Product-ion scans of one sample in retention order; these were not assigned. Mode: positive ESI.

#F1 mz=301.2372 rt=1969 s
m/e:
284.2756, 191.1882, 56.9253, 108.9797, 94.9448, 106.9921, 121.0493, 82.9648, 135.1039, 80.9565, 123.1337, 97.0354, 111.0066, 70.9173, 93.0039, 68.9564, 148.9924, 145.0051, 209.2058, 100.9617, 119.0179, 201.0211, 125.1038, 219.1542, 136.9563, 115.0550, 241.0730, 269.0383, 211.2113, 185.0985, 163.0910, 70.0183, 54.9751, 283.1137, 224.9524, 84.9554
intensity:
100, 74, 66, 65, 62, 52, 51, 49, 47, 45, 41, 41, 37, 37, 35, 32, 30, 29, 28, 27, 26, 25, 24, 23, 23, 23, 22, 21, 21, 20, 18, 18, 18, 17, 16, 15

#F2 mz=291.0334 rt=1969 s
m/e:
288.9997, 271.0455
intensity:
100, 38

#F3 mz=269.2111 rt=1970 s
m/e:
133.0277, 84.9369, 222.9757, 149.0410, 155.0852, 120.9736, 80.9224, 95.0173, 106.9842, 92.9778, 68.9235, 123.0835, 109.1105, 66.9176, 150.9706, 97.0958, 236.9758, 139.0234, 135.0673, 204.9393, 112.9713, 209.0637, 91.0384, 83.0339, 109.9877, 146.9989, 136.9882, 141.0737, 54.9473, 152.9804, 194.9508, 169.0008, 104.9559, 167.0541, 159.0117, 111.0563
intensity:
100, 93, 70, 68, 63, 60, 58, 58, 53, 46, 45, 43, 43, 38, 35, 34, 33, 33, 31, 31, 30, 30, 29, 29, 28, 28, 25, 24, 24, 24, 23, 22, 22, 20, 20, 20

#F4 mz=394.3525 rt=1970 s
m/e:
89.0043, 133.0948, 70.8884, 85.0723, 194.9876, 176.9813, 150.9366, 362.1207, 106.9917, 111.0902, 104.8705, 377.1375, 83.0438, 295.1465, 227.1689, 330.1794, 183.0495, 314.1060, 299.0931, 326.9694, 117.1074, 334.0334, 69.0502, 137.0255, 262.9863
intensity:
100, 44, 24, 20, 19, 9, 9, 8, 7, 5, 5, 5, 4, 4, 4, 4, 4, 4, 3, 3, 3, 3, 3, 3, 3

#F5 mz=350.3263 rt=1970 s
m/e:
88.9348, 70.9866, 318.1768, 133.0658, 151.0332, 332.1375, 85.0144, 107.0464, 314.9987, 207.0784, 273.0675, 287.0672, 306.2106, 272.1601, 182.1829, 68.9222, 286.0615, 153.9853, 279.2997, 255.0480, 333.1146, 215.0230, 301.1152, 110.0164, 291.1877, 153.0517, 258.0886, 240.0286, 165.0341, 288.9840, 167.0265
intensity:
100, 27, 27, 20, 18, 15, 13, 9, 7, 7, 7, 5, 5, 5, 4, 4, 4, 4, 4, 4, 4, 3, 3, 3, 3, 3, 3, 3, 3, 3, 3

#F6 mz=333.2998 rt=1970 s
m/e:
116.0148, 301.0381, 89.0535, 56.9197, 149.1119, 269.0506, 70.9734, 133.1091, 96.9361, 106.0960, 209.0932, 215.1141, 297.0933, 85.0457, 289.1777, 139.0875, 141.9381, 272.9655, 229.0083, 157.0454, 80.9326, 225.0711, 216.1319, 245.2039, 315.0233, 283.9912, 147.0705, 240.8731, 121.9708, 271.0689, 105.0223, 152.9665, 129.9657, 213.0839, 203.1221, 189.0685
intensity:
100, 64, 50, 38, 33, 33, 31, 29, 28, 23, 23, 22, 20, 20, 20, 19, 19, 18, 17, 17, 17, 17, 16, 16, 16, 16, 16, 15, 15, 15, 15, 14, 14, 14, 13, 13

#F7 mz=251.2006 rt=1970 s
m/e:
95.0017, 218.9574, 140.9532, 105.0098, 149.0558, 233.0698, 109.0152, 67.0301, 81.0522, 191.1104, 85.0005, 162.9746, 237.0446, 137.1181, 205.0584, 133.1182, 146.9694, 122.9174, 173.2013, 106.9011, 121.0238, 189.0213, 146.0714, 207.1392, 68.9720, 145.0942, 111.0802, 194.9550, 152.8896, 90.9585, 176.9330, 135.1377, 131.0339, 118.9818, 54.9090, 164.9878
intensity:
100, 100, 80, 60, 49, 44, 40, 40, 40, 38, 34, 30, 29, 28, 28, 28, 26, 26, 25, 22, 22, 20, 19, 19, 18, 16, 15, 15, 15, 15, 14, 13, 13, 13, 12, 11

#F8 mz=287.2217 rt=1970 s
m/e:
228.9977, 82.9106, 121.0207, 135.0628, 95.1115, 96.9221, 68.9450, 195.0353, 111.1436, 109.0262, 269.0774, 80.9807, 270.2119, 56.9294, 124.9870, 177.0283, 84.8948, 106.9626, 223.1264, 104.9439, 133.0529, 208.0281, 123.1164, 149.0821, 170.9367, 185.0975, 71.0291, 254.9899, 240.9953, 227.1980, 66.8841, 137.0938, 226.0373, 117.1151, 209.0109, 182.9504
intensity:
100, 65, 60, 55, 49, 49, 48, 44, 42, 39, 39, 38, 37, 36, 32, 32, 32, 31, 30, 29, 29, 25, 23, 22, 21, 21, 21, 19, 19, 18, 18, 17, 17, 16, 15, 14

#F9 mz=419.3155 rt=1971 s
m/e:
148.9673, 70.9147, 84.9969, 201.1256, 118.9740, 359.2230, 355.3394, 401.0902, 129.0640, 184.9954, 95.0231, 144.0836, 166.9115, 180.9444, 111.1261, 387.2000, 341.0710, 338.0030, 339.1038, 306.2066, 295.0981, 383.1020, 320.2159, 130.0062, 209.1126, 217.2166
intensity:
100, 22, 20, 11, 8, 7, 7, 6, 6, 6, 5, 5, 5, 4, 4, 4, 4, 4, 4, 4, 4, 4, 4, 3, 3, 3

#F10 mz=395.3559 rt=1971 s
m/e:
89.0071, 133.0283, 56.9110, 331.2780, 89.8912, 109.0879, 84.9525, 363.1018, 219.0471, 377.2890, 109.9182, 255.0259, 196.0940, 259.2063, 107.1307, 195.0899, 345.2051, 70.9796, 328.0279, 335.2066, 349.2420, 107.9298, 193.0796, 224.8071, 302.9987, 93.0580, 285.0187, 346.1236, 240.9398, 210.1772, 314.1943, 121.9476, 138.0637, 181.1207, 199.1299, 364.0202
intensity:
100, 44, 33, 29, 25, 24, 21, 20, 20, 18, 17, 16, 16, 16, 15, 15, 14, 14, 13, 13, 13, 13, 12, 12, 12, 12, 11, 11, 10, 10, 10, 9, 9, 8, 8, 8

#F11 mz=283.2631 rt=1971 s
m/e:
152.0253, 120.9597, 219.0765, 109.0770, 95.0369, 119.0136, 136.9595, 149.1309, 251.1047, 124.9859, 66.8898, 135.0472, 56.9043, 82.9991, 123.0472, 81.0713, 205.1770, 111.0014, 85.0863, 265.1690, 140.9640, 107.0241, 159.1655, 222.9522, 139.0188, 151.1332, 237.0083, 147.1086, 238.0480, 153.0577, 178.9885, 187.0739, 239.2512, 233.0588, 177.0800, 209.0008
intensity:
100, 76, 65, 60, 58, 56, 51, 44, 44, 44, 42, 41, 39, 38, 36, 35, 34, 32, 32, 32, 30, 25, 21, 20, 19, 19, 18, 17, 16, 15, 15, 14, 14, 14, 14, 14

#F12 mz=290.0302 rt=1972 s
m/e:
288.0718, 270.0457
intensity:
100, 44

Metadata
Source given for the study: grassland soil
Instrument: Orbitrap Fusion
Study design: Water extract of grassland soil from a prairie biological station was analysed by LC-MS as a tutorial dataset.
Preparation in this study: Soil extracted with water; analysed by LC-MS on an Orbitrap Fusion.
Run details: setting: prairie grassland; extract: water; method: Orbitrap Fusion; material: soil
Study: Konza Prairie soil LCMS analysis
